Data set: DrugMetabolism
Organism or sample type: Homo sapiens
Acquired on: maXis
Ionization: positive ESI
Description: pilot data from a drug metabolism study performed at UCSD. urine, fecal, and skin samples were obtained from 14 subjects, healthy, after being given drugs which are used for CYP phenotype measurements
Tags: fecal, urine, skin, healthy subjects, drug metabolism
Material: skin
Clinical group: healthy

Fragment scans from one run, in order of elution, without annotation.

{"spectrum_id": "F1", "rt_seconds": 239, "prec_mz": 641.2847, "m_z": [263.0810,337.1062,343.1682,453.1783,454.1814,471.1864,605.3224,638.3117,639.3381,641.2901], "rel": [10,9,8,15,10,18,10,10,12,100]}

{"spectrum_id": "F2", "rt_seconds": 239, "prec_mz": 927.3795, "m_z": [567.2549,688.2849,747.3221,804.5253,807.3398,808.3332,867.3600,868.3568,869.3749,927.3832], "rel": [3,2,5,2,4,2,9,4,4,100]}

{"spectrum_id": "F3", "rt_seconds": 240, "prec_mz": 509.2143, "m_z": [127.1095,169.0412,175.1408,233.0745,326.2796,375.1791,506.3626,507.2928,507.3329,509.2133], "rel": [10,7,9,6,7,7,11,9,13,100]}

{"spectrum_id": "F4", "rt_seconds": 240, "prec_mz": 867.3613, "m_z": [437.1866,438.2030,449.2466,453.1646,747.3334,807.3433,808.3494,809.3519,865.5690,867.3615], "rel": [8,5,6,20,7,16,6,6,5,100]}

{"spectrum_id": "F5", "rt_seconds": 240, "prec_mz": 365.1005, "m_z": [162.9735,180.9891,198.9965,208.9681,223.1774,237.0507,255.0591,323.0358,363.2153,365.1007], "rel": [19,100,17,14,12,36,13,13,26,94]}

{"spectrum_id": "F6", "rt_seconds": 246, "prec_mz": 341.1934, "m_z": [121.0972,163.0734,210.1369,227.0624,285.1321,293.0514,325.2002,339.1749,339.2482,341.1936], "rel": [5,11,4,4,5,6,6,4,12,100]}

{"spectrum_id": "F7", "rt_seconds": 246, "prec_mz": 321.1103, "m_z": [84.0392,105.0279,133.0978,173.0859,182.0546,196.0947,211.1167,259.1684,319.1905,321.1090], "rel": [14,15,12,14,15,18,12,12,28,100]}

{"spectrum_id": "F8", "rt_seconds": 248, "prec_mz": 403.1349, "m_z": [113.9600,131.9696,193.9183,211.9294,229.9400,259.1344,300.1609,375.1183,380.1186,398.1258], "rel": [100,31,53,85,58,51,44,26,26,32]}

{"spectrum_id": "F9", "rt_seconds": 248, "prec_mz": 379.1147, "m_z": [109.0627,150.9928,159.1136,174.9949,181.1201,263.2581,268.1011,323.2201,367.0059,379.1174], "rel": [6,7,8,6,8,6,7,6,8,100]}

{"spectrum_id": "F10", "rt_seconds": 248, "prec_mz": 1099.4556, "m_z": [183.1182,782.3492,878.7409,919.3918,979.4102,1039.4463,1040.4204,1040.4740,1041.4396,1099.4562], "rel": [1,2,1,2,2,5,1,2,2,100]}

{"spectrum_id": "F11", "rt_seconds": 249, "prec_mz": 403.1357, "m_z": [113.9591,149.0567,154.9830,211.9297,229.9388,259.1371,277.1472,321.0786,375.1166,401.2683], "rel": [16,100,12,40,30,18,19,11,16,20]}

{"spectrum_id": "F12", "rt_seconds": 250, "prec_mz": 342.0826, "m_z": [105.0294,106.0337,149.0574,150.0605,238.9994,265.0146,281.0306,283.0264,284.0293,342.0831], "rel": [95,7,100,10,12,17,6,87,12,25]}

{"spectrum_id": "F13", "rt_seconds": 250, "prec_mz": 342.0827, "m_z": [105.0297,106.0324,149.0575,150.0608,238.9995,265.0155,281.0311,283.0263,284.0304,342.0827], "rel": [80,6,100,9,11,16,5,84,12,20]}

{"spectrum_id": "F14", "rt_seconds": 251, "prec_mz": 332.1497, "m_z": [105.0299,149.0574,150.0609,197.0107,215.0219], "rel": [8,100,12,2,3]}

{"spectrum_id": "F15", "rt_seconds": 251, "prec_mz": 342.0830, "m_z": [105.0299,106.0326,149.0574,150.0612,238.9984,265.0152,281.0302,283.0263,284.0292,342.0838], "rel": [95,6,100,10,12,19,7,90,14,29]}

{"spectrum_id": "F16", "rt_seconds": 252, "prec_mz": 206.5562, "m_z": [81.0311,105.0300,105.0697,160.9904,167.1442,178.9914,195.0477,197.0074,200.9813,204.0507], "rel": [8,100,7,4,5,6,10,7,7,7]}

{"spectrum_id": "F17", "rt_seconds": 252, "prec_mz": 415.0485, "m_z": [105.0321,123.0421,149.0571,265.0172,281.0255,283.0245,369.0476,388.0584,413.2520,415.0452], "rel": [16,10,55,12,14,48,12,11,10,100]}

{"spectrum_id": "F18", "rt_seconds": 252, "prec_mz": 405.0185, "m_z": [105.0319,149.0570,150.0626,182.9748,201.1544,283.0313,337.1054,369.1668,403.2815,405.0197], "rel": [23,88,31,16,15,15,23,16,31,100]}

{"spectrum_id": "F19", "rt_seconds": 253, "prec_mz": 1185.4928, "m_z": [271.1480,945.4124,947.4048,1006.4278,1065.4376,1125.3976,1125.4781,1126.4589,1155.9377,1185.4917], "rel": [1,2,1,1,4,2,5,4,1,100]}

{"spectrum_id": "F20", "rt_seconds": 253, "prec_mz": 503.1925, "m_z": [105.0285,149.0572,150.0620,163.0729,193.0843,194.0879,293.1039,293.2081,337.1261,501.2955], "rel": [10,100,8,3,19,5,12,2,12,4]}

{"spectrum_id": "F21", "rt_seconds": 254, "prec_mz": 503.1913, "m_z": [99.0388,105.0288,149.0580,150.0596,193.0845,194.0891,337.1286,371.1911,389.2000,501.3221], "rel": [6,10,100,13,22,8,15,7,9,13]}

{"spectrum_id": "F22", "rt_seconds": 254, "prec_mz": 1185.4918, "m_z": [865.3676,885.3924,945.4010,946.4004,1005.4113,1065.4520,1067.4441,1125.4595,1126.4724,1185.4907], "rel": [2,2,2,2,3,4,2,9,4,100]}

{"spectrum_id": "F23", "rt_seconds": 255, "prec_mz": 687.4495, "m_z": [353.1759,371.1894,372.1852,387.1891,389.1984,390.2001,391.1983,685.3159,685.4340,687.4483], "rel": [7,33,12,8,100,16,6,10,17,62]}

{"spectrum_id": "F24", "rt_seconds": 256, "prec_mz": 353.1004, "m_z": [203.1303,233.0782,234.0818,244.0661,261.2210,277.2132,331.3055,351.2156,351.2488,353.1025], "rel": [3,100,18,3,3,3,4,7,5,72]}

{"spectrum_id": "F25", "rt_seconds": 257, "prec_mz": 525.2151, "m_z": [127.0715,239.1383,261.1169,262.9904,305.0947,409.1222,449.1930,523.2836,523.3457,525.2111], "rel": [3,4,7,4,6,11,3,6,5,100]}

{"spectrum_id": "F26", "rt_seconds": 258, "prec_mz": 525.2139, "m_z": [143.1054,261.1094,262.9876,287.0870,301.2126,305.1015,507.3305,522.2075,522.3308,525.2105], "rel": [4,7,5,5,4,5,5,4,6,100]}

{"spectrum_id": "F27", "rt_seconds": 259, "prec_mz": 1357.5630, "m_z": [1177.4750,1237.5195,1238.5028,1239.5220,1297.4733,1297.5422,1298.5493,1299.5591,1355.5085,1357.5630], "rel": [2,6,2,2,2,11,6,3,2,100]}

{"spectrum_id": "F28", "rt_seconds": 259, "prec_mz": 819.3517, "m_z": [401.2018,535.2508,580.2668,582.2544,666.3195,759.3326,815.4695,815.9920,816.4875,819.3485], "rel": [8,7,7,7,9,23,8,8,9,100]}

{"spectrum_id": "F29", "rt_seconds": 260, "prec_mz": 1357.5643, "m_z": [1007.2615,1048.1940,1052.0151,1177.6459,1237.5322,1238.5187,1297.5538,1298.5331,1299.5491,1357.5675], "rel": [1,1,1,1,4,1,6,3,2,100]}

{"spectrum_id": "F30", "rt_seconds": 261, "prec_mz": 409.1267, "m_z": [227.0687,351.1524,367.1805,370.1812,385.1697,387.1722,387.1978,407.0167,407.1453,409.1242], "rel": [5,8,6,5,5,7,9,11,14,100]}
